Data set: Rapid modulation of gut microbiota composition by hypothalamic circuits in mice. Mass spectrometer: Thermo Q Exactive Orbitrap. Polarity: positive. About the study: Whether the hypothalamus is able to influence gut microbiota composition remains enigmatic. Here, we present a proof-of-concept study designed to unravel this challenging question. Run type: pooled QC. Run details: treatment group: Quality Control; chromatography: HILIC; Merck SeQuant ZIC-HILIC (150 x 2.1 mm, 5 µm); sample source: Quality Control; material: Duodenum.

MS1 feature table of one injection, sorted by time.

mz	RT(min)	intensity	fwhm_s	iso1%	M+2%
201.976	23.69	1.3e5	147	-	-
140.071	23.69	7.6e4	404	-	-
228.007	23.69	6.7e4	74	-	-
150.113	23.69	4.7e4	285	-	-
90.094	23.69	4.2e4	48	-	-
538.519	23.69	3.3e4	80	-	-
165.051	23.69	3.3e4	244	-	-
185.989	23.69	2.9e4	38	-	-
172.097	23.69	2.8e4	58	-	-
158.154	23.69	2.8e4	86	-	-
239.149	23.69	2.7e4	22	-	-
217.979	23.69	2.7e4	38	-	-
326.305	23.69	2.6e4	106	-	-
186.981	23.74	1.8e5	58	-	-
75.100	23.74	9.9e4	847	-	-
114.100	23.74	5.7e4	64	-	-
254.653	23.74	4.0e4	48	-	-
226.155	23.74	3.2e4	167	-	-
222.134	23.74	3.0e4	42	-	-
136.043	23.74	2.7e4	48	-	-
75.092	23.80	8.2e4	26	-	-
184.986	23.90	4.3e5	99	-	-
226.012	23.90	1.6e5	74	-	-
139.988	23.90	1.6e5	74	-	-
181.014	23.90	7.3e4	74	-	-
141.983	23.90	5.4e4	154	-	-
183.010	23.90	2.9e4	22	-	-
203.971	23.96	5.4e4	77	-	-
211.946	23.96	3.2e4	61	-	-
75.057	23.96	2.8e4	131	-	-
83.058	24.01	3.2e5	80	-	-
199.001	24.12	2.0e5	67	-	-
200.997	24.12	8.6e4	70	-	-
426.321	24.12	6.7e4	131	-	-
369.263	24.12	3.0e4	154	-	-
506.493	24.12	2.9e4	182	-	-
123.055	24.17	8.0e5	45	-	-
243.002	24.17	8.4e4	67	-	-
215.984	24.17	4.2e4	70	-	-
90.094	24.17	3.7e4	16	-	-
202.144	24.17	2.9e4	80	-	-
294.227	24.17	2.9e4	195	-	-
131.534	24.22	2.6e4	61	-	-
152.118	24.22	2.6e4	67	-	-
90.094	24.33	3.7e4	22	-	-
169.134	24.33	3.0e4	67	-	-
126.128	24.33	2.8e4	38	-	-
195.993	24.38	5.0e4	189	-	-
85.076	24.38	3.1e4	340	-	-
115.073	24.38	2.8e4	147	-	-
83.080	24.44	1.4e5	93	-	-
215.139	24.44	9.8e4	22	-	-
110.060	24.44	9.1e4	61	-	-
292.227	24.44	4.9e4	26	-	-
224.128	24.44	2.7e4	54	-	-
104.071	24.49	1.3e6	32	-	-
118.066	24.49	1.3e5	16	-	-
175.107	24.49	1.0e5	32	-	-
114.099	24.49	5.8e4	90	-	-
111.044	24.49	4.7e4	48	-	-
138.043	24.49	3.4e4	388	-	-
74.060	24.54	7.3e5	54	-	-
225.207	24.54	9.2e4	74	-	-
200.139	24.54	3.4e4	32	-	-
174.112	24.54	2.7e4	42	-	-
208.133	24.54	2.6e4	42	-	-
139.119	24.60	1.7e6	13	-	-
144.982	24.60	1.3e6	29	-	-
150.058	24.60	1.2e6	58	-	-
124.100	24.60	7.5e5	13	-	-
91.058	24.60	3.3e5	13	13	-
94.062	24.60	1.5e5	13	-	-
138.116	24.60	7.4e4	16	-	-
164.092	24.60	3.4e4	167	-	-
73.084	24.60	3.0e4	42	-	-
95.064	24.60	2.8e4	26	-	-
76.039	24.65	1.3e6	135	-	-
112.039	24.65	3.0e4	115	-	-
83.040	24.71	1.3e5	16	-	-
95.057	24.76	3.6e4	38	-	-
83.058	24.81	3.1e5	22	-	-
129.105	24.81	3.9e4	77	-	-
156.102	24.81	3.2e4	151	-	-
74.096	24.87	1.6e6	58	-	-
114.062	24.87	1.7e5	199	-	-
110.060	24.92	8.0e4	16	-	-
231.170	24.97	5.0e4	103	-	-
142.061	24.97	3.5e4	135	-	-
224.892	24.97	2.7e4	32	-	-
79.990	25.02	5.2e5	83	-	-
83.058	25.02	3.5e5	51	-	-
638.572	25.02	1.1e5	580	-	-
425.337	25.02	6.7e4	253	-	-
95.024	25.02	3.5e4	436	-	-
184.108	25.02	3.4e4	77	-	-
250.972	25.02	3.3e4	99	-	-
111.044	25.02	3.3e4	112	-	-
353.268	25.02	3.2e4	224	-	-
144.982	25.08	1.4e6	38	-	-
130.159	25.08	7.3e5	154	-	-
195.005	25.08	2.9e4	61	-	-
74.060	25.19	5.4e5	26	-	-
114.074	25.24	3.5e4	48	-	-
72.081	25.45	5.3e5	42	-	-
114.073	25.51	3.9e4	231	-	-
538.519	25.56	3.5e4	106	-	-
211.108	25.56	3.2e4	170	-	-
214.253	25.56	3.2e4	32	-	-
506.493	25.56	2.8e4	38	-	-
196.108	25.56	2.6e4	51	-	-
123.055	25.61	8.0e5	71	-	-
74.060	25.61	5.8e5	77	-	-
114.063	25.61	1.5e5	122	-	-
114.034	25.61	5.9e4	170	-	-
226.936	25.61	4.9e4	199	-	-
131.120	25.61	3.1e4	19	-	-
80.033	25.61	2.9e4	32	-	-
227.139	25.61	2.8e4	32	-	-
355.283	25.61	2.7e4	32	-	-
144.982	25.67	1.6e6	22	-	-
183.989	25.67	7.2e4	141	-	-
392.316	25.67	3.6e4	29	-	-
369.263	25.67	2.9e4	42	-	-
188.092	25.67	2.8e4	38	-	-
116.071	25.72	1.7e6	55	-	-
104.071	25.72	1.0e6	35	-	-
201.991	25.72	9.2e4	154	-	-
114.100	25.72	4.4e4	67	-	-
169.134	25.72	3.6e4	51	-	-
172.097	25.72	3.5e4	96	-	-
132.096	25.72	2.6e4	32	-	-
110.060	25.77	8.0e4	176	-	-
85.076	25.77	2.9e4	135	-	-
73.084	25.77	2.6e4	80	-	-
76.039	25.83	7.3e5	42	-	-
199.917	25.83	4.8e4	157	-	-
123.055	25.88	8.0e5	55	-	-
277.922	25.88	9.5e4	212	-	-
114.035	25.88	4.4e4	35	-	-
257.934	25.88	3.6e4	183	-	-
156.113	25.88	3.5e4	346	-	-
144.982	25.93	1.6e6	16	-	-
224.012	25.93	1.4e5	151	-	-
180.990	25.93	8.7e4	215	-	-
81.025	25.93	5.8e4	112	-	-
218.981	25.93	4.3e4	163	-	-
438.321	25.93	3.2e4	80	-	-
348.070	25.93	2.7e4	87	-	-
83.081	25.99	1.2e5	35	-	-
335.880	25.99	2.7e4	35	-	-
81.064	26.20	5.5e4	125	-	-
83.068	26.20	4.4e4	64	-	-
252.900	26.20	2.6e4	35	-	-
183.965	26.20	2.6e4	58	-	-
91.088	26.25	3.4e4	125	-	-
105.110	26.25	3.2e4	22	-	-
83.081	26.36	1.9e5	67	-	-
392.315	26.36	3.4e4	218	-	-
121.084	26.36	3.1e4	131	-	-
142.117	26.36	3.0e4	99	-	-
282.119	26.36	2.6e4	26	-	-
109.076	26.41	3.0e4	74	-	-
250.903	26.47	7.5e4	205	-	-
292.227	26.47	4.2e4	32	-	-
226.101	26.47	3.9e4	195	-	-
224.892	26.47	3.1e4	192	-	-
182.985	26.52	1.3e6	770	-	-
72.081	26.52	4.8e5	64	-	-
167.922	26.52	6.3e4	151	-	-
228.007	26.52	3.6e4	42	-	-
104.071	26.57	1.2e6	45	-	-
76.039	26.57	8.2e5	61	-	-
62.060	26.57	5.4e5	199	-	-
199.975	26.57	2.7e5	173	-	-
267.962	26.57	3.7e4	141	-	-
283.103	26.57	3.4e4	443	-	-
186.124	26.57	3.4e4	333	-	-
352.296	26.57	3.0e4	154	-	-
214.253	26.57	2.7e4	45	-	-
84.057	26.63	5.1e5	67	-	-
79.990	26.63	5.0e5	64	-	-
83.058	26.63	4.8e5	51	-	-
81.043	26.63	1.5e5	58	-	-
241.002	26.63	1.4e5	186	-	-
223.988	26.63	1.2e5	305	-	-
90.088	26.63	4.6e4	738	-	-
372.289	26.63	3.2e4	35	-	-
183.088	26.63	3.1e4	128	-	-
159.028	26.63	2.8e4	51	-	-
73.028	26.63	2.8e4	67	-	-
144.982	26.68	1.7e6	55	-	-
130.086	26.68	1.2e6	468	-	-
192.944	26.68	3.7e5	240	-	-
141.958	26.68	6.8e4	205	-	-
240.944	26.68	5.5e4	173	-	-
266.877	26.68	4.5e4	90	-	-
506.493	26.68	3.7e4	64	-	-
134.966	26.68	3.3e4	183	-	-
480.368	26.68	3.0e4	48	-	-
348.070	26.68	2.7e4	38	-	-
213.983	26.73	2.3e5	244	-	-
172.956	26.73	2.0e5	209	-	-
83.040	26.73	1.9e5	29	-	-
215.979	26.73	6.6e4	180	-	-
174.953	26.73	6.5e4	231	-	-
81.025	26.73	5.7e4	106	-	-
207.088	26.73	3.1e4	119	-	-
105.953	26.73	2.9e4	109	-	-
249.844	26.79	4.4e4	119	-	-
142.061	26.79	3.3e4	157	-	-
121.069	26.79	2.9e4	115	-	-
83.072	26.79	2.8e4	29	-	-
123.055	26.84	7.0e5	16	-	-
138.995	26.84	8.2e4	176	-	-
211.952	26.84	3.9e4	218	-	-
74.060	26.89	4.7e5	16	-	-
441.340	26.89	3.9e4	292	-	-
136.043	26.95	2.8e4	55	-	-
123.055	27.00	7.5e5	35	-	-
148.993	27.00	7.1e5	218	-	-
115.070	27.00	6.8e5	19	-	-
60.081	27.00	3.8e5	751	6	-
216.196	27.00	3.7e4	506	-	-
172.133	27.00	2.9e4	45	-	-
158.154	27.00	2.8e4	196	-	-
84.081	27.06	8.8e5	54	-	-
82.048	27.06	8.3e5	64	-	-
72.081	27.06	5.2e5	26	-	-
60.045	27.06	2.9e5	170	-	-
208.918	27.06	1.7e5	231	-	-
230.915	27.06	1.6e5	177	-	-
223.884	27.06	3.5e4	141	-	-
111.044	27.06	2.9e4	42	-	-
104.071	27.11	8.9e5	26	-	-
83.048	27.11	3.1e4	38	-	-
83.058	27.22	3.9e5	13	-	-
247.847	27.22	5.0e4	199	-	-
203.971	27.22	3.1e4	38	-	-
135.079	27.22	2.6e4	64	-	-
83.080	27.27	1.9e5	38	-	-
115.070	27.32	7.0e5	19	-	-
354.279	27.32	2.6e4	42	-	-
118.066	27.32	2.6e4	19	-	-
74.096	27.38	9.3e5	96	-	-
88.039	27.38	4.1e5	131	-	-
165.925	27.38	1.9e5	221	-	-
181.899	27.38	7.4e4	234	-	-
90.094	27.38	4.8e4	38	-	-
83.040	27.43	2.1e5	29	-	-
293.896	27.43	6.1e4	167	-	-
424.305	27.43	2.8e4	71	-	-
127.032	27.43	2.7e4	35	-	-
105.110	27.43	2.6e4	45	-	-
74.060	27.48	3.9e5	215	-	-
164.967	27.48	4.5e4	151	-	-
307.803	27.48	3.7e4	32	-	-
131.120	27.48	3.3e4	38	-	-
72.081	27.54	4.9e5	19	-	-
114.062	27.54	1.2e5	67	-	-
91.088	27.54	2.8e4	100	-	-
132.077	27.59	7.9e5	13	-	-
84.044	27.59	7.5e4	35	-	-
154.060	27.59	5.0e4	32	-	-
189.888	27.59	4.2e4	157	-	-
102.091	27.70	5.2e5	141	-	-
83.081	27.75	2.5e5	45	-	-
114.099	27.75	3.8e4	26	-	-
123.055	27.80	7.4e5	26	-	-
115.070	27.80	6.7e5	22	-	-
94.053	27.80	5.2e5	80	-	-
232.912	27.80	9.5e4	141	-	-
221.026	27.80	4.1e4	93	-	-
90.094	27.80	4.0e4	22	-	-
224.139	27.80	2.7e4	128	-	-
204.087	27.80	2.7e4	80	-	-
137.046	27.86	1.6e6	71	-	-
61.040	27.86	4.2e5	54	-	-
60.081	27.86	4.1e5	54	-	-
82.053	27.86	9.8e4	96	-	-
84.044	27.86	8.5e4	13	-	-
81.065	27.86	5.9e4	26	-	-
134.045	27.86	3.8e4	209	-	-
91.029	27.86	3.0e4	29	-	-
135.092	27.86	2.9e4	106	-	-
170.117	27.86	2.9e4	32	-	-
350.305	27.86	2.8e4	35	-	-
134.118	27.86	2.7e4	22	-	-
104.071	27.91	9.3e5	48	-	-
73.028	27.91	3.2e4	219	-	-
125.939	27.96	4.4e4	151	-	-
83.046	28.02	2.7e4	71	-	-
80.033	28.12	3.2e4	202	-	-
230.211	28.12	2.9e4	135	-	-
115.070	28.18	6.4e5	26	-	-
76.039	28.18	6.3e5	39	-	-
108.068	28.18	6.1e5	212	-	-
184.933	28.18	1.4e5	176	-	-
114.062	28.18	1.3e5	68	-	-
225.959	28.18	8.1e4	135	-	-
183.113	28.18	3.5e4	212	-	-
137.107	28.18	2.9e4	32	-	-
200.139	28.18	2.8e4	36	-	-
105.042	28.23	1.1e6	16	-	-
104.071	28.23	8.4e5	16	-	-
110.020	28.23	2.0e5	180	-	-
114.063	28.23	1.0e5	16	-	-
110.060	28.23	5.5e4	90	-	-
390.300	28.23	4.9e4	128	-	-
198.907	28.23	4.6e4	109	-	-
538.519	28.23	3.2e4	128	-	-
353.268	28.23	3.0e4	106	-	-
639.574	28.23	3.0e4	45	-	-
172.153	28.23	2.8e4	71	-	-
137.051	28.23	2.7e4	55	-	-
95.063	28.28	5.3e4	48	-	-
228.170	28.28	4.1e4	35	-	-
186.124	28.28	3.0e4	170	-	-
282.119	28.28	2.7e4	26	-	-
123.055	28.34	9.1e5	26	-	-
84.057	28.34	7.8e5	45	-	-
83.040	28.34	3.0e5	48	-	-
114.034	28.34	3.9e4	161	-	-
114.072	28.39	4.1e4	61	-	-
190.107	28.39	3.7e4	129	-	-
225.123	28.39	3.6e4	90	-	-
177.077	28.39	2.7e4	93	-	-
297.242	28.50	2.6e4	32	-	-
137.046	28.55	1.6e6	71	-	-
76.039	28.55	6.4e5	42	-	-
186.930	28.55	1.0e5	183	-	-
220.977	28.55	6.1e4	42	-	-
196.910	28.55	6.0e4	151	-	-
168.113	28.55	4.3e4	157	-	-
325.293	28.55	3.8e4	51	-	-
480.368	28.55	3.4e4	80	-	-
352.297	28.55	2.7e4	93	-	-
60.045	28.61	7.3e5	74	-	-
84.044	28.61	1.2e5	26	-	-
84.057	28.66	9.2e5	29	-	-
102.091	28.66	9.0e5	58	-	-
154.086	28.66	3.6e4	203	-	-
636.554	28.66	3.1e4	29	-	-
198.124	28.66	2.9e4	80	-	-
82.053	28.72	8.5e4	93	-	-
167.056	28.72	3.6e4	112	-	-
202.155	28.77	3.6e4	26	-	-
156.065	28.77	3.5e4	186	-	-
132.107	28.77	2.8e4	35	-	-
82.048	28.88	8.1e5	39	11	-
102.091	28.88	7.9e5	13	-	-
313.273	28.88	4.2e4	80	-	-
115.070	28.93	6.6e5	93	-	-
758.568	28.93	5.8e4	87	54	-
503.501	28.93	5.4e4	145	-	-
82.065	28.93	3.4e4	115	-	-
150.091	28.93	3.3e4	29	-	-
224.185	28.93	3.0e4	16	-	-
110.027	28.93	2.6e4	103	-	-
104.071	28.98	8.9e5	61	-	-
130.050	28.98	4.2e5	71	6	-
81.047	28.98	1.4e5	38	-	-
114.062	28.98	9.7e4	141	-	-
280.263	28.98	7.1e4	93	-	-
370.355	28.98	3.6e4	67	-	-
121.084	28.98	3.1e4	61	-	-
118.065	28.98	2.6e4	22	-	-
74.096	29.04	8.3e5	22	-	-
83.069	29.04	9.9e4	13	-	-
83.070	29.04	8.0e4	45	-	-
96.057	29.04	7.2e4	366	-	-
263.237	29.04	3.8e4	32	-	-
158.081	29.04	3.8e4	54	-	-
197.128	29.04	3.1e4	29	-	-
202.180	29.04	2.9e4	32	-	-
102.091	29.09	1.2e6	41	-	-
84.057	29.09	1.1e6	29	7	-
123.055	29.09	8.3e5	54	-	-
72.081	29.09	7.2e5	93	-	-
108.068	29.09	6.3e5	48	-	-
61.040	29.09	6.0e5	109	-	-
79.990	29.09	4.4e5	151	-	-
83.040	29.09	4.0e5	57	-	-
169.097	29.09	7.9e4	112	-	-
256.263	29.09	7.6e4	77	-	-
113.034	29.09	7.2e4	80	-	-
95.057	29.09	6.0e4	67	-	-
227.956	29.09	5.7e4	192	-	-
194.048	29.09	4.1e4	112	-	-
212.103	29.09	3.4e4	119	-	-
137.050	29.09	3.2e4	35	-	-
212.139	29.09	3.2e4	334	-	-
292.227	29.09	2.9e4	35	-	-
227.139	29.09	2.9e4	41	-	-
183.092	29.09	2.8e4	103	-	-
138.043	29.09	2.7e4	54	-	-
379.284	29.14	4.4e4	80	-	-
158.154	29.14	3.1e4	25	-	-
111.044	29.14	3.0e4	174	-	-
337.273	29.14	3.0e4	48	-	-
200.139	29.14	2.7e4	38	-	-
